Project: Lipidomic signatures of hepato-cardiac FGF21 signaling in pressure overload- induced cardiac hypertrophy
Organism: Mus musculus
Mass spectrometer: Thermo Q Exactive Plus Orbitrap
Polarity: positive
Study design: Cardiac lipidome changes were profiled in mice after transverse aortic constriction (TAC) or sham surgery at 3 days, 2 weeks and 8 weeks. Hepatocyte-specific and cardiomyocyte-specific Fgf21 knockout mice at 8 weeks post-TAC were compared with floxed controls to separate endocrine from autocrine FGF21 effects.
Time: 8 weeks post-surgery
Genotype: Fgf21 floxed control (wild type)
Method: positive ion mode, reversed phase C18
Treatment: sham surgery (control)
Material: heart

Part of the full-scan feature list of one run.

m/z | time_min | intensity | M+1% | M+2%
221.2014 | 8.79 | 4.1e5 | - | -
180.1133 | 8.82 | 5.6e5 | - | -
300.2070 | 8.82 | 5.4e5 | - | -
283.2016 | 8.88 | 4.9e5 | - | -
341.3050 | 8.92 | 9.2e5 | - | -
638.6093 | 8.92 | 6.8e5 | - | -
782.5695 | 8.92 | 5.8e5 | - | -
187.1232 | 8.92 | 4.9e5 | - | -
983.8764 | 8.95 | 7.2e5 | 72 | -
162.1122 | 8.95 | 6.0e5 | - | -
293.2447 | 8.98 | 5.3e5 | - | -
321.2537 | 8.98 | 5.1e5 | - | -
252.1820 | 8.98 | 4.9e5 | - | -
218.1542 | 8.98 | 4.8e5 | - | -
208.1527 | 8.98 | 4.6e5 | - | -
909.6711 | 9.01 | 9.6e5 | - | -
207.1130 | 9.01 | 5.7e5 | - | -
322.2125 | 9.01 | 5.3e5 | - | -
302.2227 | 9.01 | 4.8e5 | - | -
209.1762 | 9.04 | 6.0e5 | - | -
200.1839 | 9.04 | 4.6e5 | - | -
304.2383 | 9.08 | 4.8e5 | - | -
796.6230 | 9.11 | 1.1e6 | 42 | -
185.2014 | 9.11 | 5.3e5 | - | -
162.1119 | 9.14 | 6.0e5 | - | -
220.1527 | 9.14 | 5.8e5 | - | -
309.2172 | 9.14 | 5.8e5 | - | -
213.1236 | 9.14 | 5.1e5 | - | -
304.2020 | 9.14 | 4.8e5 | - | -
282.2175 | 9.14 | 4.5e5 | - | -
369.4284 | 9.17 | 5.7e5 | - | -
238.1074 | 9.17 | 5.5e5 | - | -
213.1680 | 9.17 | 5.2e5 | - | -
253.2386 | 9.17 | 5.2e5 | - | -
224.1838 | 9.20 | 5.4e5 | - | -
825.6211 | 9.23 | 9.4e5 | - | -
792.5697 | 9.23 | 5.7e5 | - | -
307.2492 | 9.23 | 5.6e5 | - | -
183.1212 | 9.23 | 5.2e5 | - | -
197.2015 | 9.23 | 4.9e5 | - | -
790.6117 | 9.26 | 1.3e6 | 50 | -
603.5356 | 9.26 | 1.0e6 | - | -
241.1659 | 9.30 | 4.3e5 | - | -
526.2938 | 9.36 | 1.0e6 | - | -
508.2830 | 9.39 | 1.0e6 | - | -
369.4285 | 9.39 | 6.2e5 | - | -
800.7245 | 9.39 | 6.2e5 | - | -
817.7228 | 9.39 | 6.1e5 | - | -
225.1235 | 9.39 | 6.1e5 | - | -
236.1868 | 9.48 | 8.5e5 | - | -
222.1678 | 9.48 | 7.8e5 | - | -
921.6706 | 9.48 | 7.4e5 | - | -
771.6118 | 9.48 | 6.1e5 | - | -
321.2538 | 9.48 | 5.0e5 | - | -
245.1942 | 9.48 | 4.9e5 | - | -
173.1287 | 9.55 | 5.3e5 | - | -
396.3323 | 9.55 | 5.2e5 | - | -
190.1593 | 9.58 | 6.4e5 | - | -
162.1123 | 9.58 | 6.1e5 | - | -
285.2366 | 9.58 | 5.1e5 | - | -
340.3938 | 9.64 | 4.9e5 | - | -
209.2014 | 9.64 | 4.2e5 | - | -
197.2015 | 9.68 | 5.4e5 | - | -
275.1866 | 9.70 | 5.3e5 | - | -
557.3992 | 9.70 | 5.0e5 | - | -
201.1388 | 9.73 | 6.3e5 | - | -
202.1188 | 9.73 | 4.7e5 | - | -
331.2493 | 9.73 | 4.6e5 | - | -
290.1863 | 9.77 | 5.3e5 | - | -
661.4936 | 9.77 | 5.1e5 | - | -
213.1235 | 9.77 | 4.8e5 | - | -
243.1857 | 9.77 | 4.5e5 | - | -
782.5707 | 9.80 | 1.2e6 | 42 | -
223.1554 | 9.80 | 5.1e5 | - | -
262.1551 | 9.80 | 4.8e5 | - | -
749.5465 | 9.80 | 4.3e5 | - | -
684.5572 | 9.89 | 9.4e5 | - | -
307.2016 | 9.89 | 4.5e5 | - | -
304.2384 | 9.93 | 5.0e5 | - | -
178.1077 | 9.93 | 4.5e5 | - | -
198.1967 | 9.93 | 4.3e5 | - | -
771.6104 | 9.96 | 6.4e5 | - | -
283.2016 | 9.96 | 5.2e5 | - | -
202.1189 | 9.96 | 4.4e5 | - | -
183.1574 | 9.96 | 4.4e5 | - | -
245.1942 | 9.98 | 5.4e5 | - | -
705.5201 | 9.98 | 4.9e5 | - | -
253.2103 | 9.98 | 4.7e5 | - | -
180.1134 | 10.02 | 4.9e5 | - | -
822.6387 | 10.05 | 7.4e5 | - | -
281.2223 | 10.05 | 4.7e5 | - | -
193.1450 | 10.11 | 6.2e5 | - | -
813.6211 | 10.14 | 6.6e5 | - | -
304.2019 | 10.14 | 4.9e5 | - | -
187.1232 | 10.17 | 4.6e5 | - | -
236.1396 | 10.17 | 4.5e5 | - | -
178.0864 | 10.17 | 4.5e5 | - | -
162.1027 | 10.21 | 4.4e5 | - | -
893.6754 | 10.24 | 6.5e5 | - | -
800.5572 | 10.24 | 6.4e5 | - | -
269.1761 | 10.24 | 5.4e5 | - | -
396.3321 | 10.24 | 5.0e5 | - | -
307.2128 | 10.24 | 4.7e5 | - | -
293.1859 | 10.24 | 4.5e5 | - | -
218.1541 | 10.27 | 5.2e5 | - | -
265.1659 | 10.27 | 4.9e5 | - | -
790.5751 | 10.30 | 1.2e6 | 44 | -
253.2273 | 10.30 | 5.7e5 | - | -
163.0868 | 10.30 | 5.5e5 | - | -
321.2536 | 10.30 | 4.3e5 | - | -
320.2808 | 10.36 | 4.3e5 | - | -
230.1864 | 10.39 | 4.7e5 | - | -
262.1550 | 10.39 | 4.4e5 | - | -
820.5862 | 10.43 | 7.9e5 | - | -
784.5812 | 10.43 | 7.8e5 | - | -
283.2380 | 10.43 | 4.9e5 | - | -
661.4936 | 10.43 | 4.7e5 | - | -
162.1124 | 10.49 | 6.4e5 | - | -
275.1866 | 10.49 | 5.3e5 | - | -
245.1941 | 10.49 | 5.1e5 | - | -
307.2491 | 10.49 | 4.5e5 | - | -
340.3938 | 10.52 | 5.6e5 | - | -
162.1125 | 10.55 | 6.7e5 | - | -
183.1573 | 10.58 | 4.7e5 | - | -
843.6598 | 10.61 | 1.1e6 | 43 | -
750.5413 | 10.61 | 6.7e5 | - | -
279.1814 | 10.61 | 4.9e5 | - | -
758.5709 | 10.64 | 1.1e6 | - | -
255.1815 | 10.64 | 6.6e5 | - | -
850.6332 | 10.64 | 6.5e5 | - | -
212.1476 | 10.64 | 4.8e5 | - | -
263.1946 | 10.67 | 4.0e5 | - | -
236.1867 | 10.71 | 8.9e5 | - | -
319.2606 | 10.71 | 4.5e5 | - | -
317.2336 | 10.77 | 4.3e5 | - | -
162.1117 | 10.80 | 5.0e5 | - | -
152.1265 | 10.83 | 4.1e5 | - | -
295.2604 | 10.93 | 5.0e5 | - | -
202.1189 | 11.02 | 5.6e5 | - | -
610.5414 | 11.05 | 7.8e5 | - | -
223.1555 | 11.05 | 4.8e5 | - | -
241.1659 | 11.05 | 4.6e5 | - | -
308.1968 | 11.05 | 4.4e5 | - | -
310.2239 | 11.05 | 4.4e5 | - | -
208.1527 | 11.08 | 5.4e5 | - | -
864.6490 | 11.11 | 5.1e5 | - | -
252.1787 | 11.11 | 4.8e5 | - | -
331.2493 | 11.17 | 4.8e5 | - | -
211.1555 | 11.17 | 4.3e5 | - | -
291.2543 | 11.20 | 6.1e5 | - | -
180.1133 | 11.20 | 5.4e5 | - | -
617.4674 | 11.20 | 4.6e5 | - | -
307.2015 | 11.20 | 4.2e5 | - | -
209.1762 | 11.24 | 6.3e5 | - | -
228.1497 | 11.24 | 5.0e5 | - | -
262.1550 | 11.30 | 4.8e5 | - | -
636.5570 | 11.33 | 1.1e6 | - | -
159.1130 | 11.33 | 4.9e5 | - | -
320.2808 | 11.33 | 4.7e5 | - | -
256.1656 | 11.33 | 4.0e5 | - | -
574.5566 | 11.36 | 8.1e5 | - | -
754.5756 | 11.36 | 7.4e5 | - | -
181.1449 | 11.36 | 4.5e5 | - | -
592.5672 | 11.39 | 8.2e5 | - | -
761.6546 | 11.39 | 6.9e5 | - | -
307.2492 | 11.39 | 5.6e5 | - | -
275.1754 | 11.39 | 5.0e5 | - | -
661.4936 | 11.39 | 4.5e5 | - | -
840.6494 | 11.42 | 5.3e5 | - | -
162.1028 | 11.42 | 4.1e5 | - | -
861.6706 | 11.45 | 6.7e5 | - | -
768.5527 | 11.45 | 6.2e5 | - | -
281.2223 | 11.45 | 5.6e5 | - | -
245.1941 | 11.45 | 4.7e5 | - | -
252.1820 | 11.49 | 6.0e5 | - | -
319.2606 | 11.49 | 4.7e5 | - | -
279.1815 | 11.49 | 4.6e5 | - | -
186.1279 | 11.49 | 4.4e5 | - | -
772.5862 | 11.55 | 8.6e5 | - | -
331.2492 | 11.55 | 5.5e5 | - | -
236.2121 | 11.55 | 5.0e5 | - | -
230.1864 | 11.55 | 4.8e5 | - | -
198.1967 | 11.55 | 4.2e5 | - | -
293.1971 | 11.58 | 5.0e5 | - | -
239.1583 | 11.58 | 4.9e5 | - | -
396.3322 | 11.58 | 4.7e5 | - | -
262.1550 | 11.58 | 4.6e5 | - | -
252.1788 | 11.58 | 4.2e5 | - | -
158.1370 | 11.58 | 4.0e5 | - | -
242.2056 | 11.61 | 7.0e5 | - | -
261.2424 | 11.61 | 5.5e5 | - | -
180.1578 | 11.64 | 4.9e5 | - | -
749.5462 | 11.64 | 4.4e5 | - | -
202.1803 | 11.64 | 3.9e5 | - | -
163.0868 | 11.67 | 4.8e5 | - | -
799.6700 | 11.70 | 1.2e6 | 71 | -
193.0974 | 11.70 | 4.6e5 | - | -
796.5866 | 11.73 | 8.3e5 | - | -
617.4671 | 11.73 | 4.4e5 | - | -
231.1606 | 11.73 | 4.1e5 | - | -
795.6361 | 11.77 | 7.1e5 | - | -
184.0737 | 11.77 | 5.8e5 | - | -
265.2101 | 11.77 | 5.2e5 | - | -
151.1120 | 11.77 | 4.2e5 | - | -
162.1028 | 11.77 | 4.0e5 | - | -
211.1917 | 11.80 | 1.1e6 | - | -
831.6963 | 11.80 | 7.3e5 | - | -
340.3938 | 11.80 | 5.1e5 | - | -
262.2027 | 11.80 | 4.9e5 | - | -
293.2447 | 11.83 | 4.9e5 | - | -
170.1371 | 11.89 | 4.8e5 | - | -
238.1799 | 11.89 | 3.9e5 | - | -
261.2154 | 11.92 | 6.4e5 | - | -
162.1126 | 11.92 | 6.4e5 | - | -
193.1531 | 11.92 | 3.9e5 | - | -
259.1653 | 11.95 | 4.2e5 | - | -
283.2016 | 11.98 | 5.2e5 | - | -
152.1265 | 11.98 | 4.5e5 | - | -
198.1967 | 12.08 | 3.8e5 | - | -
308.1968 | 12.11 | 4.2e5 | - | -
335.2441 | 12.11 | 4.0e5 | - | -
211.1555 | 12.11 | 3.9e5 | - | -
230.1864 | 12.14 | 4.3e5 | - | -
280.2382 | 12.14 | 4.3e5 | - | -
256.1656 | 12.14 | 4.0e5 | - | -
170.1290 | 12.17 | 3.9e5 | - | -
155.1545 | 12.20 | 6.1e5 | - | -
238.1994 | 12.20 | 4.5e5 | - | -
340.3938 | 12.23 | 4.4e5 | - | -
830.6070 | 12.26 | 1.2e6 | 52 | -
919.6912 | 12.32 | 6.0e5 | - | -
185.2014 | 12.32 | 5.8e5 | - | -
396.3323 | 12.32 | 4.5e5 | - | -
661.4937 | 12.36 | 5.1e5 | - | -
236.2121 | 12.36 | 4.9e5 | - | -
236.1397 | 12.36 | 4.5e5 | - | -
157.0973 | 12.36 | 4.2e5 | - | -
259.1654 | 12.39 | 5.9e5 | - | -
242.1500 | 12.39 | 4.4e5 | - | -
287.2119 | 12.45 | 4.0e5 | - | -
748.6226 | 12.48 | 1.0e6 | - | -
705.5200 | 12.48 | 5.0e5 | - | -
749.5465 | 12.48 | 4.8e5 | - | -
178.0865 | 12.51 | 4.8e5 | - | -
279.1815 | 12.51 | 4.7e5 | - | -
331.2493 | 12.51 | 4.7e5 | - | -
272.2122 | 12.51 | 4.5e5 | - | -
295.2604 | 12.51 | 4.5e5 | - | -
275.1866 | 12.54 | 5.4e5 | - | -
254.1499 | 12.54 | 4.9e5 | - | -
263.1947 | 12.54 | 4.8e5 | - | -
231.1606 | 12.54 | 4.7e5 | - | -
171.1130 | 12.57 | 5.6e5 | - | -
262.2028 | 12.57 | 4.7e5 | - | -
310.2239 | 12.57 | 4.5e5 | - | -
189.1026 | 12.57 | 4.4e5 | - | -
313.2122 | 12.57 | 4.2e5 | - | -
162.1122 | 12.64 | 6.8e5 | - | -
178.1076 | 12.64 | 5.2e5 | - | -
252.1788 | 12.64 | 4.5e5 | - | -
197.2015 | 12.70 | 6.1e5 | - | -
197.1845 | 12.73 | 4.7e5 | - | -
181.1449 | 12.73 | 4.7e5 | - | -
157.0973 | 12.73 | 4.4e5 | - | -
236.1949 | 12.73 | 4.4e5 | - | -
259.1654 | 12.73 | 4.2e5 | - | -
686.5729 | 12.76 | 1.0e6 | - | -
244.2020 | 12.76 | 6.7e5 | - | -
253.2216 | 12.79 | 6.3e5 | - | -
704.5599 | 12.79 | 5.9e5 | - | -
198.1967 | 12.79 | 4.5e5 | - | -
230.1865 | 12.79 | 4.2e5 | - | -
209.2015 | 12.82 | 3.9e5 | - | -
157.1700 | 12.85 | 6.7e5 | - | -
170.1372 | 12.91 | 4.8e5 | - | -
223.1555 | 12.91 | 4.7e5 | - | -
261.2425 | 13.01 | 4.7e5 | - | -
284.1970 | 13.01 | 4.2e5 | - | -
543.3838 | 13.04 | 6.7e5 | - | -
212.1476 | 13.04 | 5.9e5 | - | -
183.1574 | 13.04 | 5.3e5 | - | -
245.1942 | 13.04 | 4.7e5 | - | -
168.1215 | 13.04 | 4.2e5 | - | -
557.3992 | 13.07 | 9.4e5 | - | -
213.1236 | 13.07 | 5.7e5 | - | -
529.4151 | 13.10 | 6.4e5 | - | -
924.6487 | 13.10 | 5.2e5 | - | -
590.4272 | 13.10 | 5.1e5 | - | -
774.6385 | 13.10 | 5.1e5 | - | -
396.3323 | 13.13 | 7.2e5 | - | -
573.4410 | 13.13 | 6.7e5 | - | -
236.2122 | 13.13 | 5.9e5 | - | -
228.1498 | 13.13 | 5.6e5 | - | -
634.4535 | 13.13 | 5.2e5 | - | -
638.6092 | 13.16 | 9.9e5 | - | -
666.6408 | 13.16 | 7.3e5 | - | -
321.2537 | 13.19 | 5.9e5 | - | -
834.6017 | 13.19 | 5.8e5 | - | -
760.6940 | 13.19 | 5.4e5 | - | -
285.3345 | 13.23 | 8.7e5 | - | -
388.3940 | 13.23 | 6.0e5 | - | -
193.0974 | 13.23 | 5.7e5 | - | -
188.1647 | 13.23 | 5.7e5 | - | -
256.1909 | 13.29 | 6.6e5 | - | -
335.2442 | 13.32 | 5.3e5 | - | -
162.1125 | 13.35 | 9.6e5 | - | -
173.1076 | 13.35 | 6.8e5 | - | -
661.4939 | 13.38 | 8.4e5 | - | -
749.5463 | 13.38 | 7.6e5 | - | -
202.1804 | 13.38 | 6.9e5 | - | -
279.1815 | 13.38 | 6.0e5 | - | -
304.2020 | 13.41 | 5.5e5 | - | -
178.0865 | 13.44 | 6.6e5 | - | -
228.1344 | 13.47 | 6.4e5 | - | -
338.3418 | 13.50 | 7.1e5 | - | -
293.2447 | 13.50 | 5.8e5 | - | -
685.6253 | 13.53 | 9.9e5 | - | -
152.1265 | 13.56 | 6.1e5 | - | -
983.8765 | 13.59 | 1.0e6 | - | -
262.2028 | 13.59 | 5.3e5 | - | -
666.6407 | 13.62 | 7.8e5 | - | -
162.1125 | 13.65 | 1.0e6 | - | -
197.1844 | 13.68 | 5.3e5 | - | -
244.2020 | 13.71 | 6.1e5 | - | -
193.0973 | 13.71 | 5.8e5 | - | -
284.2524 | 13.74 | 5.5e5 | - | -
310.2125 | 13.77 | 6.0e5 | - | -
310.2238 | 13.77 | 5.9e5 | - | -
313.2121 | 13.77 | 5.8e5 | - | -
664.6244 | 13.80 | 6.4e5 | - | -
335.2441 | 13.84 | 5.6e5 | - | -
212.1476 | 13.90 | 6.7e5 | - | -
284.1969 | 13.90 | 6.2e5 | - | -
304.2019 | 13.90 | 5.7e5 | - | -
188.1647 | 13.90 | 5.6e5 | - | -
663.4546 | 13.92 | 9.9e5 | - | -
722.5280 | 13.92 | 8.1e5 | - | -
170.1371 | 13.92 | 6.3e5 | - | -
253.2217 | 13.99 | 6.2e5 | - | -
171.1130 | 14.08 | 5.8e5 | - | -
256.1656 | 14.08 | 5.6e5 | - | -
183.1213 | 14.11 | 7.1e5 | - | -
242.1500 | 14.11 | 5.9e5 | - | -
187.1232 | 14.14 | 6.5e5 | - | -
244.2020 | 14.14 | 6.4e5 | - | -
173.1077 | 14.17 | 7.3e5 | - | -
256.1908 | 14.17 | 5.7e5 | - | -
185.2014 | 14.20 | 6.9e5 | - | -
262.2027 | 14.20 | 6.4e5 | - | -
236.1397 | 14.20 | 6.1e5 | - | -
263.1947 | 14.20 | 5.7e5 | - | -
261.2154 | 14.23 | 8.1e5 | - | -
276.2263 | 14.23 | 7.5e5 | - | -
307.2492 | 14.23 | 7.2e5 | - | -
310.2239 | 14.23 | 6.7e5 | - | -
238.1994 | 14.23 | 5.9e5 | - | -
571.4147 | 14.26 | 6.9e5 | - | -
245.1942 | 14.26 | 6.7e5 | - | -
268.2382 | 14.26 | 6.2e5 | - | -
346.2965 | 14.26 | 6.1e5 | - | -
221.2014 | 14.26 | 5.6e5 | - | -
162.1124 | 14.29 | 1.2e6 | - | -
209.1762 | 14.29 | 7.4e5 | - | -
193.1612 | 14.29 | 6.3e5 | - | -
282.2176 | 14.38 | 7.3e5 | - | -
155.1545 | 14.38 | 6.9e5 | - | -
233.1286 | 14.38 | 6.4e5 | - | -
183.1573 | 14.38 | 5.9e5 | - | -
256.1909 | 14.38 | 5.6e5 | - | -
236.2121 | 14.41 | 7.0e5 | - | -
178.1076 | 14.44 | 7.4e5 | - | -
213.1680 | 14.44 | 6.8e5 | - | -
171.1130 | 14.44 | 6.6e5 | - | -
202.1803 | 14.44 | 5.8e5 | - | -
188.1647 | 14.44 | 5.7e5 | - | -
293.1859 | 14.47 | 7.6e5 | - | -
207.1687 | 14.50 | 7.9e5 | - | -
285.1809 | 14.50 | 7.2e5 | - | -
252.1787 | 14.50 | 6.7e5 | - | -
307.2128 | 14.50 | 6.5e5 | - | -
160.0970 | 14.50 | 6.3e5 | - | -
222.1677 | 14.56 | 1.1e6 | - | -
293.2450 | 14.56 | 7.7e5 | - | -
207.1130 | 14.59 | 9.5e5 | - | -
178.0865 | 14.59 | 9.2e5 | - | -
308.1968 | 14.59 | 8.3e5 | - | -
183.1212 | 14.59 | 8.0e5 | - | -
317.2449 | 14.59 | 7.5e5 | - | -
800.7252 | 14.62 | 1.2e6 | - | -
238.1074 | 14.62 | 9.2e5 | - | -
283.2016 | 14.62 | 8.4e5 | - | -
254.1499 | 14.62 | 8.4e5 | - | -
237.1236 | 14.62 | 8.1e5 | - | -
152.1436 | 14.62 | 8.0e5 | - | -
157.1700 | 14.62 | 7.7e5 | - | -
152.1265 | 14.62 | 7.6e5 | - | -
197.2015 | 14.62 | 7.6e5 | - | -
224.1869 | 14.62 | 7.6e5 | - | -
269.1761 | 14.62 | 7.5e5 | - | -
262.1550 | 14.62 | 7.4e5 | - | -
